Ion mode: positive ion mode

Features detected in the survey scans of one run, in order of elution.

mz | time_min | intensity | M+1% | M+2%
491.164 | 13.12 | 3.4e1 | - | -
901.475 | 13.12 | 2.7e1 | - | -
596.293 | 13.12 | 2.7e1 | - | -
927.427 | 13.12 | 2.6e1 | - | -
112.516 | 13.13 | 3.2e1 | - | -
749.415 | 13.13 | 2.4e1 | - | -
929.451 | 13.13 | 2.2e1 | - | -
337.144 | 13.13 | 2.0e1 | - | -
464.214 | 13.14 | 2.6e1 | - | -
926.438 | 13.14 | 2.3e1 | - | -
682.335 | 13.15 | 2.1e1 | - | -
261.222 | 13.16 | 3.1e1 | - | -
493.164 | 13.16 | 2.8e1 | - | -
115.964 | 13.17 | 2.9e1 | - | -
141.985 | 13.17 | 2.8e1 | - | -
418.237 | 13.20 | 5.0e1 | - | -
141.957 | 13.20 | 2.7e1 | - | -
186.980 | 13.21 | 3.1e1 | - | -
492.164 | 13.21 | 2.6e1 | - | -
158.964 | 13.22 | 2.8e1 | - | -
110.018 | 13.22 | 2.4e1 | - | -
488.161 | 13.22 | 2.0e1 | - | -
870.500 | 13.23 | 4.3e1 | 27 | -
143.961 | 13.23 | 4.1e1 | - | -
182.966 | 13.23 | 3.8e1 | - | -
869.488 | 13.25 | 8.7e1 | - | -
458.235 | 13.25 | 3.6e1 | - | -
591.094 | 13.25 | 2.5e1 | - | -
419.259 | 13.25 | 2.4e1 | - | -
263.234 | 13.26 | 8.4e1 | 19 | -
186.974 | 13.26 | 2.5e1 | - | -
243.884 | 13.26 | 2.3e1 | - | -
263.237 | 13.27 | 8.0e1 | - | -
489.168 | 13.27 | 3.7e1 | - | -
339.283 | 13.27 | 2.5e1 | - | -
113.967 | 13.27 | 2.0e1 | - | -
112.518 | 13.28 | 2.4e1 | - | -
141.956 | 13.29 | 2.0e1 | - | -
269.172 | 13.30 | 2.3e1 | - | -
493.166 | 13.32 | 4.0e1 | - | -
182.967 | 13.34 | 3.0e1 | - | -
115.966 | 13.34 | 2.5e1 | - | -
335.251 | 13.35 | 2.8e1 | - | -
869.476 | 13.36 | 3.4e1 | - | -
261.221 | 13.37 | 4.2e1 | - | -
354.266 | 13.39 | 3.6e1 | - | -
870.499 | 13.39 | 2.4e1 | - | -
139.988 | 13.40 | 6.7e1 | - | -
302.979 | 13.40 | 4.5e1 | - | -
243.881 | 13.40 | 3.0e1 | - | -
779.448 | 13.42 | 2.0e1 | - | -
336.324 | 13.43 | 6.0e1 | - | -
158.960 | 13.43 | 2.3e1 | - | -
537.181 | 13.46 | 3.4e1 | - | -
182.968 | 13.46 | 3.2e1 | - | -
141.958 | 13.46 | 2.0e1 | - | -
524.371 | 13.47 | 3.2e1 | - | -
536.183 | 13.47 | 3.0e1 | - | -
243.886 | 13.47 | 2.2e1 | - | -
524.363 | 13.48 | 3.1e1 | - | -
186.977 | 13.50 | 2.5e1 | - | -
511.226 | 13.51 | 4.3e1 | - | -
541.187 | 13.52 | 8.9e1 | - | -
290.605 | 13.52 | 7.0e1 | - | -
304.974 | 13.52 | 3.9e1 | - | -
973.456 | 13.52 | 3.7e1 | - | -
918.517 | 13.52 | 3.4e1 | - | -
223.989 | 13.52 | 2.0e1 | - | -
484.267 | 13.53 | 5.3e1 | - | -
578.187 | 13.53 | 5.0e1 | - | -
639.117 | 13.53 | 3.2e1 | - | -
691.432 | 13.53 | 3.1e1 | - | -
889.518 | 13.53 | 2.6e1 | - | -
547.388 | 13.53 | 2.3e1 | - | -
473.264 | 13.54 | 6.1e1 | - | -
542.183 | 13.54 | 3.0e1 | - | -
918.499 | 13.54 | 3.0e1 | - | -
847.506 | 13.54 | 2.0e1 | - | -
491.272 | 13.55 | 8.3e1 | - | -
509.283 | 13.55 | 5.4e1 | - | -
271.095 | 13.55 | 4.4e1 | - | -
141.985 | 13.55 | 2.6e1 | - | -
713.194 | 13.55 | 2.2e1 | - | -
290.609 | 13.56 | 7.2e1 | - | -
537.188 | 13.56 | 5.2e1 | - | -
711.201 | 13.56 | 4.8e1 | - | -
464.208 | 13.56 | 3.8e1 | - | -
538.181 | 13.56 | 2.9e1 | - | -
685.114 | 13.56 | 2.4e1 | - | -
527.232 | 13.56 | 2.4e1 | - | -
616.409 | 13.56 | 2.1e1 | - | -
270.597 | 13.56 | 3.4e1 | - | -
633.406 | 13.56 | 3.0e1 | - | -
1021.445 | 13.57 | 7.5e1 | 47 | 50
888.527 | 13.57 | 5.5e1 | - | -
184.987 | 13.57 | 4.5e1 | - | -
531.273 | 13.57 | 3.9e1 | - | -
673.422 | 13.57 | 3.5e1 | - | -
511.726 | 13.57 | 3.2e1 | 51 | -
492.281 | 13.57 | 3.2e1 | - | -
617.414 | 13.57 | 3.2e1 | - | -
435.241 | 13.57 | 2.8e1 | - | -
745.414 | 13.57 | 2.6e1 | - | -
615.395 | 13.57 | 2.6e1 | - | -
543.187 | 13.57 | 2.1e1 | - | -
989.526 | 13.57 | 2.1e1 | - | -
705.846 | 13.57 | 2.0e1 | - | -
947.521 | 13.58 | 4.4e1 | 58 | -
143.958 | 13.58 | 4.2e1 | - | -
633.413 | 13.58 | 3.3e1 | - | -
706.336 | 13.58 | 2.7e1 | - | -
987.510 | 13.59 | 7.8e1 | - | -
1023.461 | 13.59 | 3.9e1 | - | -
1019.444 | 13.59 | 3.3e1 | - | -
457.225 | 13.59 | 3.3e1 | - | -
511.219 | 13.60 | 5.7e1 | - | -
512.221 | 13.60 | 4.2e1 | 40 | -
143.963 | 13.60 | 3.5e1 | - | -
939.501 | 13.60 | 2.0e1 | - | -
536.184 | 13.61 | 3.4e1 | - | -
291.604 | 13.61 | 3.2e1 | - | -
263.236 | 13.61 | 2.8e1 | - | -
448.247 | 13.61 | 8.9e1 | - | -
304.972 | 13.62 | 4.9e1 | - | -
713.206 | 13.62 | 3.1e1 | - | -
300.975 | 13.62 | 2.2e1 | - | -
968.555 | 13.62 | 2.2e1 | - | -
673.433 | 13.63 | 3.3e1 | - | -
313.261 | 13.64 | 4.8e1 | - | -
271.095 | 13.65 | 3.6e1 | - | -
1019.459 | 13.65 | 2.0e1 | 64 | -
673.421 | 13.66 | 3.4e1 | - | -
917.508 | 13.67 | 7.2e1 | - | -
304.969 | 13.67 | 5.3e1 | - | -
918.529 | 13.67 | 2.8e1 | - | -
113.014 | 13.67 | 3.3e1 | - | -
947.528 | 13.67 | 2.9e1 | - | -
633.419 | 13.67 | 2.4e1 | - | -
165.990 | 13.67 | 2.0e1 | - | -
541.180 | 13.68 | 7.7e1 | - | -
713.187 | 13.68 | 2.3e1 | - | -
473.269 | 13.69 | 2.9e1 | - | -
277.215 | 13.71 | 5.4e1 | - | -
435.250 | 13.72 | 3.4e1 | - | -
243.884 | 13.72 | 2.7e1 | - | -
141.000 | 13.72 | 2.4e1 | - | -
376.317 | 13.73 | 4.6e1 | - | -
608.249 | 13.74 | 3.2e1 | - | -
537.188 | 13.74 | 2.4e1 | - | -
527.229 | 13.74 | 2.0e1 | - | -
742.473 | 13.75 | 2.2e1 | - | -
691.401 | 13.76 | 3.1e1 | 45 | -
617.411 | 13.76 | 2.3e1 | - | -
748.430 | 13.77 | 2.3e1 | - | -
742.488 | 13.77 | 2.0e1 | - | -
545.379 | 13.78 | 3.6e1 | - | -
140.994 | 13.78 | 2.7e1 | - | -
599.412 | 13.78 | 2.4e1 | - | -
223.990 | 13.78 | 2.1e1 | - | -
263.232 | 13.78 | 5.0e1 | - | -
546.373 | 13.78 | 2.6e1 | - | -
418.245 | 13.79 | 3.8e1 | - | -
747.419 | 13.79 | 3.7e1 | - | -
457.233 | 13.80 | 5.0e1 | - | -
435.247 | 13.80 | 2.7e1 | - | -
145.953 | 13.80 | 2.4e1 | - | -
616.408 | 13.80 | 2.0e1 | - | -
110.017 | 13.81 | 2.2e1 | - | -
633.416 | 13.82 | 2.5e1 | - | -
263.238 | 13.83 | 5.0e1 | - | -
115.966 | 13.83 | 2.7e1 | - | -
113.963 | 13.83 | 2.2e1 | - | -
517.374 | 13.83 | 2.2e1 | - | -
143.959 | 13.84 | 5.3e1 | - | -
186.976 | 13.85 | 3.2e1 | - | -
563.386 | 13.86 | 2.4e1 | - | -
223.986 | 13.88 | 2.1e1 | - | -
435.247 | 13.89 | 2.9e1 | - | -
140.998 | 13.91 | 4.1e1 | - | -
142.989 | 13.93 | 2.1e1 | - | -
223.987 | 13.94 | 2.1e1 | - | -
263.232 | 13.95 | 3.2e1 | - | -
508.337 | 13.95 | 2.8e1 | - | -
186.978 | 13.97 | 3.2e1 | - | -
182.962 | 13.99 | 3.2e1 | - | -
600.412 | 14.00 | 8.9e1 | 45 | -
599.404 | 14.00 | 8.6e1 | - | -
633.414 | 14.00 | 7.5e1 | 45 | -
615.398 | 14.00 | 4.3e1 | - | -
550.388 | 14.00 | 4.1e1 | - | -
352.327 | 14.00 | 2.5e1 | - | -
649.403 | 14.00 | 2.4e1 | - | -
617.413 | 14.00 | 7.5e1 | - | -
616.406 | 14.00 | 6.7e1 | - | -
117.960 | 14.02 | 2.2e1 | - | -
141.959 | 14.03 | 2.6e1 | - | -
491.157 | 14.05 | 2.2e1 | - | -
243.886 | 14.05 | 4.7e1 | 20 | -
186.979 | 14.05 | 2.9e1 | - | -
145.957 | 14.05 | 2.3e1 | - | -
557.135 | 14.07 | 2.1e1 | - | -
245.225 | 14.08 | 6.3e1 | - | -
383.240 | 14.08 | 2.3e1 | - | -
284.912 | 14.08 | 2.2e1 | - | -
141.982 | 14.09 | 4.4e1 | - | -
101.071 | 14.10 | 2.2e1 | - | -
182.967 | 14.10 | 2.9e1 | - | -
245.878 | 14.11 | 2.2e1 | - | -
491.171 | 14.12 | 2.3e1 | - | -
333.150 | 14.14 | 9.0e1 | - | -
338.152 | 14.14 | 7.3e1 | - | -
332.146 | 14.14 | 4.7e1 | - | -
610.365 | 14.15 | 7.6e1 | 47 | -
639.401 | 14.15 | 5.3e1 | 41 | -
243.210 | 14.15 | 5.0e1 | 29 | -
457.223 | 14.15 | 3.6e1 | - | -
225.042 | 14.15 | 3.0e1 | - | -
320.256 | 14.15 | 2.7e1 | - | -
179.145 | 14.15 | 2.3e1 | - | -
617.421 | 14.16 | 7.4e1 | - | -
109.101 | 14.16 | 2.9e1 | - | -
195.140 | 14.16 | 2.0e1 | - | -
567.350 | 14.16 | 2.0e1 | - | -
123.117 | 14.16 | 3.1e1 | - | -
209.154 | 14.16 | 3.1e1 | - | -
1045.607 | 14.19 | 7.3e1 | 69 | 56
749.428 | 14.19 | 4.5e1 | 64 | -
738.420 | 14.21 | 6.4e1 | 80 | -
868.317 | 14.21 | 2.9e1 | - | -
806.387 | 14.21 | 6.9e1 | 62 | -
627.341 | 14.21 | 6.5e1 | 36 | -
811.523 | 14.21 | 5.2e1 | - | -
726.406 | 14.21 | 4.6e1 | - | -
717.417 | 14.21 | 3.8e1 | - | -
487.340 | 14.21 | 3.7e1 | - | -
701.365 | 14.21 | 3.3e1 | - | -
383.192 | 14.21 | 3.3e1 | - | -
651.407 | 14.21 | 2.5e1 | - | -
849.289 | 14.21 | 2.1e1 | - | -
1450.408 | 14.21 | 2.1e1 | - | -
1094.656 | 14.22 | 9.1e1 | 143 | -
694.453 | 14.22 | 8.0e1 | 38 | -
667.373 | 14.22 | 7.4e1 | - | -
691.395 | 14.22 | 6.6e1 | - | -
764.377 | 14.22 | 5.4e1 | - | -
816.378 | 14.22 | 3.8e1 | - | -
869.318 | 14.22 | 3.8e1 | - | -
831.287 | 14.22 | 3.7e1 | - | -
425.286 | 14.22 | 2.9e1 | - | -
1097.144 | 14.22 | 2.5e1 | - | -
1146.704 | 14.22 | 2.3e1 | - | -
726.894 | 14.22 | 2.1e1 | - | -
273.080 | 14.23 | 7.5e1 | - | -
806.378 | 14.23 | 7.3e1 | 59 | -
867.306 | 14.23 | 4.3e1 | - | -
725.395 | 14.23 | 3.7e1 | - | -
407.275 | 14.23 | 2.8e1 | - | -
649.400 | 14.24 | 5.6e1 | 65 | -
1145.728 | 14.25 | 2.2e1 | - | -
417.248 | 14.26 | 4.4e1 | - | -
816.391 | 14.26 | 4.3e1 | - | -
337.153 | 14.26 | 3.5e1 | - | -
665.414 | 14.26 | 2.6e1 | - | -
625.830 | 14.26 | 2.4e1 | - | -
868.302 | 14.27 | 2.3e1 | - | -
343.217 | 14.27 | 2.2e1 | - | -
736.844 | 14.27 | 2.0e1 | - | -
353.268 | 14.27 | 8.9e1 | - | -
814.396 | 14.27 | 8.5e1 | - | -
694.453 | 14.27 | 6.0e1 | - | -
619.429 | 14.27 | 4.5e1 | - | -
626.318 | 14.27 | 3.3e1 | - | -
269.175 | 14.27 | 2.9e1 | - | -
798.528 | 14.27 | 2.2e1 | - | -
433.243 | 14.28 | 8.4e1 | - | -
625.315 | 14.28 | 4.3e1 | - | -
377.262 | 14.28 | 3.8e1 | - | -
1249.659 | 14.28 | 2.5e1 | - | -
254.087 | 14.28 | 2.3e1 | - | -
1477.880 | 14.28 | 2.0e1 | - | -
815.387 | 14.29 | 7.9e1 | - | -
317.209 | 14.29 | 5.8e1 | - | -
561.829 | 14.29 | 3.8e1 | 89 | -
631.397 | 14.29 | 3.2e1 | - | -
632.407 | 14.29 | 2.8e1 | - | -
597.396 | 14.30 | 6.4e1 | - | -
655.399 | 14.30 | 5.1e1 | - | -
639.397 | 14.30 | 5.1e1 | - | -
417.242 | 14.30 | 4.1e1 | 29 | -
365.249 | 14.30 | 4.0e1 | - | -
674.408 | 14.30 | 3.9e1 | - | -
140.994 | 14.30 | 3.8e1 | - | -
640.413 | 14.30 | 3.3e1 | - | -
645.410 | 14.30 | 2.0e1 | - | -
597.386 | 14.31 | 6.0e1 | - | -
598.401 | 14.31 | 5.9e1 | - | -
167.106 | 14.31 | 4.5e1 | - | -
181.122 | 14.31 | 4.1e1 | - | -
233.153 | 14.31 | 3.3e1 | - | -
547.392 | 14.31 | 2.4e1 | - | -
636.401 | 14.31 | 2.1e1 | - | -
573.390 | 14.32 | 8.5e1 | 55 | -
315.192 | 14.32 | 2.1e1 | - | -
299.201 | 14.32 | 2.9e1 | - | -
443.322 | 14.32 | 2.0e1 | - | -
143.960 | 14.33 | 6.1e1 | - | -
541.186 | 14.33 | 4.6e1 | - | -
186.982 | 14.33 | 4.1e1 | - | -
184.986 | 14.35 | 6.5e1 | - | -
243.885 | 14.35 | 4.3e1 | - | -
145.957 | 14.35 | 2.4e1 | - | -
457.228 | 14.36 | 2.3e1 | - | -
443.338 | 14.38 | 2.2e1 | - | -
540.195 | 14.40 | 4.5e1 | - | -
337.274 | 14.40 | 3.2e1 | - | -
140.995 | 14.42 | 3.9e1 | - | -
618.413 | 14.43 | 2.3e1 | - | -
291.611 | 14.43 | 2.1e1 | - | -
616.401 | 14.43 | 4.6e1 | - | -
182.963 | 14.43 | 3.2e1 | - | -
600.412 | 14.43 | 2.5e1 | - | -
271.093 | 14.44 | 6.6e1 | - | -
633.421 | 14.44 | 3.6e1 | - | -
685.121 | 14.44 | 2.5e1 | - | -
115.965 | 14.44 | 2.4e1 | - | -
1022.461 | 14.44 | 2.1e1 | - | -
449.256 | 14.45 | 3.9e1 | - | -
537.187 | 14.45 | 2.9e1 | - | -
417.239 | 14.45 | 2.3e1 | - | -
141.983 | 14.46 | 5.0e1 | - | -
536.191 | 14.46 | 3.0e1 | - | -
272.091 | 14.46 | 2.0e1 | - | -
113.014 | 14.47 | 3.5e1 | - | -
367.188 | 14.49 | 4.2e1 | - | -
270.598 | 14.49 | 3.8e1 | - | -
988.518 | 14.49 | 2.3e1 | - | -
245.881 | 14.49 | 2.2e1 | - | -
312.262 | 14.49 | 5.6e1 | - | -
542.190 | 14.49 | 4.1e1 | - | -
291.601 | 14.49 | 2.5e1 | - | -
1022.441 | 14.50 | 3.4e1 | - | -
527.232 | 14.51 | 3.6e1 | - | -
764.449 | 14.51 | 3.5e1 | - | -
223.989 | 14.51 | 2.0e1 | - | -
967.556 | 14.52 | 3.3e1 | - | -
182.964 | 14.52 | 2.7e1 | - | -
466.435 | 14.52 | 2.1e1 | - | -
680.484 | 14.53 | 4.6e1 | - | -
502.219 | 14.53 | 4.0e1 | - | -
540.188 | 14.54 | 8.7e1 | - | -
1021.449 | 14.54 | 6.8e1 | - | -
705.447 | 14.54 | 3.3e1 | - | -
536.184 | 14.54 | 2.6e1 | - | -
723.461 | 14.54 | 2.3e1 | - | -
503.216 | 14.54 | 2.2e1 | - | -
685.109 | 14.54 | 3.6e1 | - | -
987.511 | 14.55 | 7.1e1 | - | -
1023.449 | 14.55 | 4.9e1 | - | -
639.122 | 14.55 | 4.5e1 | - | -
989.533 | 14.55 | 2.9e1 | 31 | -
417.235 | 14.55 | 2.5e1 | - | -
312.257 | 14.56 | 6.5e1 | - | -
449.250 | 14.56 | 6.0e1 | - | -
184.984 | 14.56 | 5.5e1 | - | -
578.193 | 14.56 | 3.3e1 | - | -
639.427 | 14.56 | 2.6e1 | - | -
483.269 | 14.57 | 7.7e1 | - | -
290.606 | 14.57 | 5.5e1 | 28 | -
733.444 | 14.57 | 2.8e1 | - | -
304.975 | 14.57 | 2.2e1 | - | -
271.092 | 14.58 | 8.2e1 | 30 | -
622.617 | 14.59 | 2.3e1 | - | -
691.426 | 14.59 | 2.2e1 | - | -
511.223 | 14.60 | 4.3e1 | - | -
243.887 | 14.60 | 4.1e1 | - | -
512.222 | 14.60 | 3.2e1 | - | -
502.721 | 14.60 | 2.7e1 | 38 | -
304.970 | 14.60 | 2.7e1 | - | -
484.273 | 14.60 | 2.5e1 | - | -
506.481 | 14.60 | 2.3e1 | - | -
685.126 | 14.60 | 3.6e1 | - | -
270.597 | 14.61 | 4.3e1 | - | -
988.516 | 14.61 | 4.2e1 | - | -
113.014 | 14.61 | 3.2e1 | - | -
966.539 | 14.62 | 5.6e1 | - | -
543.187 | 14.63 | 4.1e1 | - | -
687.124 | 14.63 | 2.5e1 | - | -
182.961 | 14.65 | 2.4e1 | - | -
580.578 | 14.65 | 2.3e1 | - | -
739.386 | 14.65 | 3.5e1 | - | -
186.980 | 14.65 | 3.5e1 | - | -
947.518 | 14.65 | 2.1e1 | - | -
738.396 | 14.66 | 8.7e1 | - | -
636.295 | 14.66 | 7.5e1 | - | -
668.344 | 14.66 | 7.4e1 | - | -
1319.666 | 14.66 | 5.0e1 | - | -
721.378 | 14.66 | 4.6e1 | - | -
710.396 | 14.66 | 2.9e1 | - | -
813.379 | 14.66 | 2.2e1 | - | -
599.404 | 14.67 | 8.1e1 | - | -
